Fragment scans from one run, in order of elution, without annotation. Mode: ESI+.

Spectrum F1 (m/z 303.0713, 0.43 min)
85.029 Th / 5
95.014 Th / 8
99.044 Th / 5
113.025 Th / 5
126.037 Th / 20
127.039 Th / 100
128.044 Th / 5
137.021 Th / 4
140.033 Th / 7
141.017 Th / 6
144.047 Th / 46
149.024 Th / 4
151.039 Th / 5
155.035 Th / 10
167.035 Th / 5
169.049 Th / 15
179.036 Th / 4
186.057 Th / 5
197.042 Th / 6
209.045 Th / 4
223.059 Th / 4
257.062 Th / 5

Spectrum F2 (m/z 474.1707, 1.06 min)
146.024 Th / 5
172.043 Th / 18
254.083 Th / 5
284.114 Th / 6
302.123 Th / 9
327.122 Th / 22
328.121 Th / 9
345.130 Th / 100
346.133 Th / 29
474.169 Th / 5

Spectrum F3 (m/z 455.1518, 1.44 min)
153.018 Th / 9
208.976 Th / 5
455.152 Th / 100

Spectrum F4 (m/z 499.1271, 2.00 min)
217.067 Th / 5
237.022 Th / 7
245.060 Th / 5
275.071 Th / 30
291.090 Th / 8
293.082 Th / 100
294.083 Th / 21
319.063 Th / 9
320.068 Th / 8
337.074 Th / 43
338.075 Th / 13
379.083 Th / 47
380.084 Th / 18
391.086 Th / 12
392.088 Th / 5

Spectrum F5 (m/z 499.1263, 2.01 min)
153.021 Th / 5
174.970 Th / 4
213.039 Th / 6
217.068 Th / 7
262.064 Th / 4
275.073 Th / 29
289.060 Th / 5
291.087 Th / 13
293.082 Th / 100
294.086 Th / 14
319.060 Th / 9
320.058 Th / 8
321.069 Th / 4
322.069 Th / 5
337.075 Th / 52
338.070 Th / 8
377.087 Th / 5
379.082 Th / 40
380.086 Th / 9
391.086 Th / 12
392.084 Th / 4
499.131 Th / 5

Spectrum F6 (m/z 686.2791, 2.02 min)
203.109 Th / 7
217.114 Th / 5
247.136 Th / 9
265.145 Th / 32
266.152 Th / 10
303.092 Th / 5
321.099 Th / 8
339.111 Th / 13
345.102 Th / 4
363.109 Th / 13
374.151 Th / 5
467.186 Th / 10
483.155 Th / 100
484.161 Th / 22
485.158 Th / 5
501.163 Th / 9
622.027 Th / 28

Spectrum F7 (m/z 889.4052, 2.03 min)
203.109 Th / 2
247.133 Th / 15
248.135 Th / 3
265.144 Th / 100
266.147 Th / 13

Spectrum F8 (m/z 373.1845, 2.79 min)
129.053 Th / 9
159.030 Th / 3
203.053 Th / 10
371.175 Th / 3
373.183 Th / 100

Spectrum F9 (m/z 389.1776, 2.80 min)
153.091 Th / 11
173.130 Th / 5
389.178 Th / 100

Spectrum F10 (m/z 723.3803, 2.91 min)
337.104 Th / 14
365.114 Th / 5
371.164 Th / 9
373.184 Th / 100
374.184 Th / 23
622.018 Th / 6

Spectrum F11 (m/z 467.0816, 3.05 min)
153.019 Th / 22
154.019 Th / 2
185.044 Th / 3
287.125 Th / 9
305.137 Th / 100
306.141 Th / 16
339.107 Th / 2

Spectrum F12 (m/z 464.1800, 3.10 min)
107.049 Th / 5
127.040 Th / 2
137.095 Th / 7
149.060 Th / 3
149.096 Th / 100
150.098 Th / 13
153.020 Th / 13
159.117 Th / 3
167.106 Th / 18
175.071 Th / 3
193.085 Th / 4
199.113 Th / 5
211.112 Th / 3
217.125 Th / 3
229.122 Th / 3
247.135 Th / 6
265.147 Th / 16
266.147 Th / 4
287.129 Th / 5
305.136 Th / 60
306.140 Th / 6
329.159 Th / 3

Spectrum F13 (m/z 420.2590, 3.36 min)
70.066 Th / 26
86.096 Th / 14
112.088 Th / 20
153.126 Th / 13
175.109 Th / 18
183.128 Th / 10
183.150 Th / 39
226.131 Th / 13
227.151 Th / 33
241.148 Th / 30
253.166 Th / 26
283.693 Th / 100
284.194 Th / 43
297.689 Th / 22
298.191 Th / 11
319.213 Th / 25
319.713 Th / 11
339.218 Th / 19
350.216 Th / 21
356.245 Th / 34
367.245 Th / 50
368.250 Th / 19

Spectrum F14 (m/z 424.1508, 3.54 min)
97.029 Th / 6
127.038 Th / 11
133.098 Th / 6
137.095 Th / 18
145.051 Th / 8
151.075 Th / 14
161.097 Th / 100
162.101 Th / 7
165.093 Th / 28
179.107 Th / 16
185.042 Th / 14
189.090 Th / 11
207.100 Th / 39
208.101 Th / 6
225.111 Th / 6
241.101 Th / 6
243.050 Th / 11
257.066 Th / 13
265.105 Th / 83
299.084 Th / 11
302.119 Th / 12
405.151 Th / 18

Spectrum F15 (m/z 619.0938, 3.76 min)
153.018 Th / 100
154.023 Th / 6
237.038 Th / 3
331.955 Th / 4
351.962 Th / 3
393.971 Th / 4
413.980 Th / 3
415.977 Th / 4
455.987 Th / 5
475.995 Th / 6
477.989 Th / 13
540.007 Th / 32
541.011 Th / 3
558.016 Th / 12

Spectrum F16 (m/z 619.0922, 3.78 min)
153.019 Th / 100
154.021 Th / 8
331.954 Th / 2
393.973 Th / 5
413.976 Th / 4
415.973 Th / 5
455.987 Th / 5
475.991 Th / 6
477.989 Th / 13
540.006 Th / 32
541.008 Th / 3
558.017 Th / 11

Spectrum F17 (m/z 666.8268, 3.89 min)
102.055 Th / 4
129.100 Th / 11
153.016 Th / 10
174.058 Th / 7
186.123 Th / 4
233.122 Th / 4
237.114 Th / 5
249.111 Th / 19
472.325 Th / 14
473.331 Th / 4
515.784 Th / 4
540.007 Th / 7
541.201 Th / 4
587.343 Th / 4
622.030 Th / 100
623.031 Th / 15
624.054 Th / 4
666.826 Th / 20

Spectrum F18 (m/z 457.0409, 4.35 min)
133.085 Th / 5
133.101 Th / 9
135.118 Th / 6
137.097 Th / 5
153.018 Th / 100
154.022 Th / 10
193.162 Th / 5
293.171 Th / 31
294.178 Th / 6
455.188 Th / 5
455.226 Th / 13

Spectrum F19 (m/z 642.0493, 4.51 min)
153.018 Th / 100
154.021 Th / 14
208.977 Th / 7
226.988 Th / 11
244.996 Th / 12
335.003 Th / 4
342.977 Th / 9
360.993 Th / 12
487.015 Th / 6
505.026 Th / 5

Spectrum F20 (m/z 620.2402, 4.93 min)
125.992 Th / 4
153.019 Th / 6
289.941 Th / 4
291.936 Th / 3
331.952 Th / 10
351.958 Th / 5
353.957 Th / 4
393.971 Th / 17
395.968 Th / 3
411.979 Th / 3
413.977 Th / 12
415.972 Th / 11
455.986 Th / 17
457.978 Th / 5
475.994 Th / 20
477.989 Th / 37
478.985 Th / 5
540.006 Th / 100
541.011 Th / 11
558.016 Th / 35
559.017 Th / 5
602.029 Th / 3

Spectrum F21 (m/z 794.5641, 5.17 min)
127.038 Th / 5
153.019 Th / 100
154.025 Th / 8
342.979 Th / 5
360.988 Th / 18
487.013 Th / 10
657.038 Th / 6

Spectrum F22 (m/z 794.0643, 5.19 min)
153.019 Th / 100
342.981 Th / 10
360.984 Th / 22
487.027 Th / 5
639.022 Th / 7
657.038 Th / 7

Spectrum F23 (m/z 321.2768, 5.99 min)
127.071 Th / 4
139.072 Th / 6
209.151 Th / 100
210.155 Th / 12
321.276 Th / 13

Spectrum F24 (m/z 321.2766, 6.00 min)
127.074 Th / 10
139.073 Th / 6
209.151 Th / 100
210.151 Th / 17
321.277 Th / 13

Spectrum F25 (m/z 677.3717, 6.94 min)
153.014 Th / 3
347.669 Th / 3
515.317 Th / 4
516.318 Th / 3
677.372 Th / 100

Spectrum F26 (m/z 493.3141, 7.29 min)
259.169 Th / 4
493.314 Th / 100

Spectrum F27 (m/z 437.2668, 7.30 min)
81.069 Th / 2
83.087 Th / 3
95.088 Th / 4
97.067 Th / 3
97.100 Th / 2
98.986 Th / 13
109.100 Th / 2
116.995 Th / 3
121.104 Th / 4
127.016 Th / 26
135.120 Th / 3
137.131 Th / 3
149.135 Th / 3
155.010 Th / 47
182.997 Th / 3
183.041 Th / 37
201.052 Th / 9
237.223 Th / 2
263.236 Th / 3
311.259 Th / 100
312.263 Th / 21
337.274 Th / 4

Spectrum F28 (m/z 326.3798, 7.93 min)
184.208 Th / 7
186.221 Th / 16
286.308 Th / 3
326.379 Th / 100

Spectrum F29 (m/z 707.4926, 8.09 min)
184.074 Th / 22
247.204 Th / 3
365.107 Th / 15
366.112 Th / 3
707.491 Th / 100

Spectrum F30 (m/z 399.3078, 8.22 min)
175.016 Th / 13
231.079 Th / 7
337.207 Th / 6
399.308 Th / 100

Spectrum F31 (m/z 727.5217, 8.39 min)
95.087 Th / 9
109.102 Th / 7
135.117 Th / 7
183.043 Th / 14
184.076 Th / 13
261.221 Th / 18
262.224 Th / 5
277.184 Th / 5
317.252 Th / 6
335.261 Th / 9
339.288 Th / 6
341.309 Th / 11
599.507 Th / 32
600.505 Th / 34
601.520 Th / 100
602.520 Th / 46
603.526 Th / 11
611.432 Th / 6
724.516 Th / 7

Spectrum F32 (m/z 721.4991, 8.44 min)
148.998 Th / 16
184.072 Th / 30
239.233 Th / 4
335.263 Th / 6
577.519 Th / 32
578.522 Th / 15
579.525 Th / 6
595.471 Th / 23
596.474 Th / 9
597.472 Th / 4
599.505 Th / 16
719.438 Th / 6
721.509 Th / 100

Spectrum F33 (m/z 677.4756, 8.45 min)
184.079 Th / 2
365.104 Th / 2
365.135 Th / 3
576.500 Th / 2
578.510 Th / 2
677.480 Th / 100

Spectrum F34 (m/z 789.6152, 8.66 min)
153.021 Th / 2
184.074 Th / 48
185.079 Th / 10
186.078 Th / 2
262.254 Th / 6
280.264 Th / 8
281.270 Th / 3
298.274 Th / 11
601.516 Th / 9
602.526 Th / 4
603.531 Th / 3
644.582 Th / 6
645.601 Th / 3
662.608 Th / 100
663.612 Th / 39
664.616 Th / 9
786.591 Th / 5

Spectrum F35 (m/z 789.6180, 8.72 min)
175.145 Th / 2
184.073 Th / 44
185.076 Th / 7
186.078 Th / 4
262.257 Th / 6
263.240 Th / 5
280.264 Th / 10
298.275 Th / 14
601.519 Th / 8
602.505 Th / 3
644.594 Th / 7
645.597 Th / 2
662.608 Th / 100
663.609 Th / 33
664.616 Th / 10
665.614 Th / 2
786.590 Th / 4
787.597 Th / 2

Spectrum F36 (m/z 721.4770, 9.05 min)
121.102 Th / 7
135.118 Th / 20
148.996 Th / 23
183.045 Th / 7
184.073 Th / 100
185.077 Th / 13
261.219 Th / 10
265.254 Th / 12
335.259 Th / 15
339.289 Th / 12
465.249 Th / 8
573.502 Th / 11
574.490 Th / 10
575.503 Th / 11
577.519 Th / 46
578.526 Th / 18
595.473 Th / 51
596.476 Th / 23
597.479 Th / 10
599.504 Th / 46
600.502 Th / 11
721.473 Th / 30

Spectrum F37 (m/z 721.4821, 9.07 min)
109.103 Th / 6
123.118 Th / 5
145.099 Th / 5
148.998 Th / 24
163.147 Th / 7
167.009 Th / 5
183.037 Th / 7
184.074 Th / 100
261.221 Th / 10
335.262 Th / 10
573.493 Th / 5
575.504 Th / 11
577.524 Th / 22
578.521 Th / 17
579.527 Th / 7
595.472 Th / 39
596.478 Th / 21
597.482 Th / 9
598.493 Th / 6
599.502 Th / 40
600.509 Th / 9
721.477 Th / 27

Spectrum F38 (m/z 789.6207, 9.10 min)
184.074 Th / 52
185.076 Th / 8
186.080 Th / 4
262.253 Th / 6
263.239 Th / 3
280.265 Th / 8
281.267 Th / 3
298.275 Th / 15
299.275 Th / 3
424.377 Th / 4
601.517 Th / 6
602.519 Th / 4
644.596 Th / 5
662.609 Th / 100
663.614 Th / 40
664.614 Th / 10
786.598 Th / 4
787.599 Th / 3

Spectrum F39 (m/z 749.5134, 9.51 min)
121.103 Th / 5
135.116 Th / 4
148.997 Th / 37
184.073 Th / 100
185.076 Th / 5
309.245 Th / 5
335.257 Th / 5
599.509 Th / 5
601.519 Th / 9
602.531 Th / 5
604.543 Th / 4
605.547 Th / 8
621.486 Th / 6
622.490 Th / 5
623.501 Th / 21
624.507 Th / 12
625.518 Th / 4
627.535 Th / 6
746.574 Th / 10
747.492 Th / 10
747.573 Th / 6
749.506 Th / 31

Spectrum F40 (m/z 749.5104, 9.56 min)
148.997 Th / 47
167.010 Th / 3
184.073 Th / 100
185.078 Th / 7
465.230 Th / 3
599.506 Th / 3
601.527 Th / 6
602.525 Th / 4
603.532 Th / 3
604.543 Th / 3
605.544 Th / 8
621.444 Th / 3
621.486 Th / 8
622.491 Th / 4
623.498 Th / 21
624.506 Th / 12
625.513 Th / 4
627.535 Th / 7
746.569 Th / 9
747.492 Th / 11
747.572 Th / 4
749.510 Th / 31

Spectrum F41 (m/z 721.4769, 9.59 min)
147.118 Th / 4
148.997 Th / 28
184.073 Th / 100
185.075 Th / 7
335.261 Th / 5
339.290 Th / 5
573.489 Th / 16
574.491 Th / 5
575.501 Th / 9
576.503 Th / 5
577.518 Th / 16
578.521 Th / 10
595.470 Th / 27
596.475 Th / 13
597.484 Th / 16
598.498 Th / 5
599.502 Th / 35
600.499 Th / 5
601.519 Th / 7
621.490 Th / 8
719.474 Th / 4
721.484 Th / 21

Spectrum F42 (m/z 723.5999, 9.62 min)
121.100 Th / 4
135.119 Th / 5
148.997 Th / 16
183.043 Th / 4
184.073 Th / 43
261.223 Th / 4
265.255 Th / 3
317.250 Th / 3
335.257 Th / 5
339.289 Th / 3
341.306 Th / 4
573.490 Th / 6
595.473 Th / 14
596.471 Th / 6
597.486 Th / 6
599.505 Th / 24
600.507 Th / 8
601.517 Th / 44
602.522 Th / 10
721.476 Th / 13
721.555 Th / 4
723.601 Th / 100

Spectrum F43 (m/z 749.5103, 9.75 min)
125.001 Th / 3
148.997 Th / 30
167.010 Th / 4
184.074 Th / 100
185.073 Th / 5
575.509 Th / 10
576.510 Th / 4
577.520 Th / 3
599.498 Th / 3
601.519 Th / 8
602.521 Th / 2
604.536 Th / 3
605.547 Th / 7
621.486 Th / 9
623.500 Th / 16
624.506 Th / 11
625.502 Th / 3
627.535 Th / 5
746.563 Th / 8
747.494 Th / 7
747.571 Th / 3
749.509 Th / 20

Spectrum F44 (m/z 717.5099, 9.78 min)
117.092 Th / 12
148.997 Th / 42
183.039 Th / 10
184.074 Th / 100
279.230 Th / 13
313.273 Th / 15
389.261 Th / 12
573.488 Th / 47
574.496 Th / 11
575.503 Th / 74
576.509 Th / 37
577.520 Th / 36
578.525 Th / 16
589.509 Th / 24
590.517 Th / 12
591.504 Th / 34
592.494 Th / 19
595.469 Th / 41
596.475 Th / 12
599.504 Th / 11
600.502 Th / 9
621.476 Th / 14

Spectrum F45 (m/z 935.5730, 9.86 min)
311.259 Th / 1
312.260 Th / 1
335.258 Th / 1
336.266 Th / 1
571.469 Th / 1
657.348 Th / 2
658.359 Th / 1
676.634 Th / 1
681.349 Th / 4
682.350 Th / 1
773.513 Th / 1
935.571 Th / 100

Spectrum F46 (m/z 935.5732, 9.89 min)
676.625 Th / 3
935.573 Th / 100

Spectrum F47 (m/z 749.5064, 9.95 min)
148.998 Th / 43
167.008 Th / 5
184.074 Th / 100
185.077 Th / 8
389.252 Th / 9
447.293 Th / 8
465.242 Th / 6
505.335 Th / 6
575.504 Th / 19
576.507 Th / 13
601.522 Th / 14
605.549 Th / 4
621.488 Th / 10
622.483 Th / 5
623.501 Th / 30
624.508 Th / 11
627.529 Th / 6
746.494 Th / 17
746.569 Th / 7
747.495 Th / 19
747.574 Th / 5
749.513 Th / 44

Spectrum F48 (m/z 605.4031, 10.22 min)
135.120 Th / 2
215.128 Th / 11
216.133 Th / 2
365.106 Th / 3
391.279 Th / 14
392.282 Th / 4
495.366 Th / 4
496.351 Th / 3
517.349 Th / 24
518.357 Th / 11
602.516 Th / 12
603.527 Th / 3
605.404 Th / 100

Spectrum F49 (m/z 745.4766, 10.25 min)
135.116 Th / 7
148.997 Th / 100
184.073 Th / 45
279.233 Th / 6
339.289 Th / 9
465.238 Th / 9
575.503 Th / 21
576.503 Th / 10
597.487 Th / 17
598.491 Th / 8
599.502 Th / 14
600.508 Th / 7
601.518 Th / 31
602.522 Th / 13
603.533 Th / 15
617.514 Th / 56
618.519 Th / 21
619.468 Th / 43
620.474 Th / 22
621.483 Th / 10
623.503 Th / 24
745.478 Th / 55

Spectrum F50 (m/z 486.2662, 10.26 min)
119.085 Th / 3
121.102 Th / 4
137.100 Th / 3
145.048 Th / 3
149.096 Th / 5
164.083 Th / 38
165.091 Th / 100
166.094 Th / 10
176.973 Th / 3
177.091 Th / 6
184.994 Th / 3
188.971 Th / 5
189.092 Th / 4
191.106 Th / 6
203.105 Th / 6
205.122 Th / 19
217.124 Th / 3
225.042 Th / 4
241.034 Th / 3
313.272 Th / 7
428.366 Th / 7
446.375 Th / 3

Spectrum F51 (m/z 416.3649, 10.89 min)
122.073 Th / 2
123.081 Th / 3
150.068 Th / 20
151.075 Th / 100
152.080 Th / 16
164.083 Th / 3
177.092 Th / 7
191.107 Th / 20
192.111 Th / 3
205.122 Th / 3
416.366 Th / 23

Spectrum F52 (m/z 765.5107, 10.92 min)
121.103 Th / 4
148.995 Th / 6
298.273 Th / 6
311.259 Th / 10
313.277 Th / 5
339.283 Th / 5
467.408 Th / 5
495.291 Th / 8
509.273 Th / 11
510.290 Th / 4
511.289 Th / 9
575.503 Th / 6
577.515 Th / 5
589.482 Th / 5
591.495 Th / 4
636.591 Th / 18
637.600 Th / 10
639.493 Th / 16
640.503 Th / 4
643.526 Th / 4
763.531 Th / 58
765.513 Th / 100

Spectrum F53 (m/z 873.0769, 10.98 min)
87.046 Th / 3
157.125 Th / 2
200.126 Th / 1
229.141 Th / 2
341.191 Th / 1
359.207 Th / 2
417.244 Th / 4
475.290 Th / 5
533.336 Th / 3
591.371 Th / 3
649.416 Th / 4
650.407 Th / 2
701.573 Th / 3
702.574 Th / 1
707.457 Th / 4
708.456 Th / 2
765.512 Th / 2
823.538 Th / 2
850.064 Th / 2
870.094 Th / 2
870.599 Th / 2
873.078 Th / 100

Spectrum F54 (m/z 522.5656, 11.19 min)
270.280 Th / 4
298.310 Th / 4
520.584 Th / 32
522.562 Th / 100

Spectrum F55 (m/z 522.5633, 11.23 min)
270.279 Th / 4
270.316 Th / 3
298.310 Th / 4
520.582 Th / 24
522.565 Th / 100

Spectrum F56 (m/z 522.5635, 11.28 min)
270.280 Th / 5
298.311 Th / 3
520.580 Th / 37
522.565 Th / 100

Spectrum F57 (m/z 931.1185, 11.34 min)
157.122 Th / 1
233.169 Th / 1
359.214 Th / 1
417.245 Th / 2
475.289 Th / 2
533.328 Th / 2
591.375 Th / 3
649.407 Th / 2
650.414 Th / 1
707.450 Th / 2
708.458 Th / 1
765.501 Th / 3
823.539 Th / 2
881.585 Th / 1
928.143 Th / 2
928.636 Th / 4
929.155 Th / 2
931.119 Th / 100

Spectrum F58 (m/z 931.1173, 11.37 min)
157.124 Th / 2
200.117 Th / 3
417.256 Th / 2
475.285 Th / 4
476.288 Th / 3
533.328 Th / 3
591.370 Th / 5
649.419 Th / 5
707.452 Th / 3
823.541 Th / 2
824.549 Th / 2
881.589 Th / 2
928.134 Th / 3
928.645 Th / 3
929.145 Th / 4
929.585 Th / 2
931.120 Th / 100

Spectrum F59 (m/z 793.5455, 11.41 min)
339.289 Th / 6
483.287 Th / 1
493.424 Th / 3
509.315 Th / 2
511.287 Th / 5
523.322 Th / 1
537.304 Th / 14
538.313 Th / 3
539.295 Th / 2
575.512 Th / 2
577.519 Th / 2
603.536 Th / 5
604.530 Th / 2
617.503 Th / 3
619.516 Th / 2
663.614 Th / 2
664.600 Th / 2
789.674 Th / 3
790.660 Th / 7
791.563 Th / 12
791.665 Th / 2
793.544 Th / 100

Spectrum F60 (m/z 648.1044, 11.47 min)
252.269 Th / 5
264.269 Th / 37
265.270 Th / 5
282.279 Th / 12
283.280 Th / 4
337.099 Th / 3
505.327 Th / 3
632.641 Th / 7
648.104 Th / 100

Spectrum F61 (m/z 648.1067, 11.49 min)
236.237 Th / 4
252.271 Th / 4
264.270 Th / 48
265.274 Th / 13
282.281 Th / 14
337.103 Th / 5
632.632 Th / 5
648.106 Th / 100

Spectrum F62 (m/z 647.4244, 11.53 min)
252.265 Th / 16
264.269 Th / 85
265.273 Th / 12
282.272 Th / 18
337.101 Th / 11
389.254 Th / 7
632.432 Th / 7
632.630 Th / 9
647.424 Th / 100

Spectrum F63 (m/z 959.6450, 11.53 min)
87.045 Th / 3
99.080 Th / 2
157.123 Th / 2
200.122 Th / 2
258.163 Th / 2
359.201 Th / 2
417.245 Th / 3
475.299 Th / 3
533.317 Th / 2
563.383 Th / 2
591.367 Th / 3
649.419 Th / 4
707.458 Th / 2
765.493 Th / 3
766.485 Th / 2
823.567 Th / 2
881.578 Th / 2
957.163 Th / 3
957.657 Th / 5
959.641 Th / 100

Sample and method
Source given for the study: food metagenome
MS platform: maXis
Material: Mango_raw
Title: Qemistree Food data set with inputs
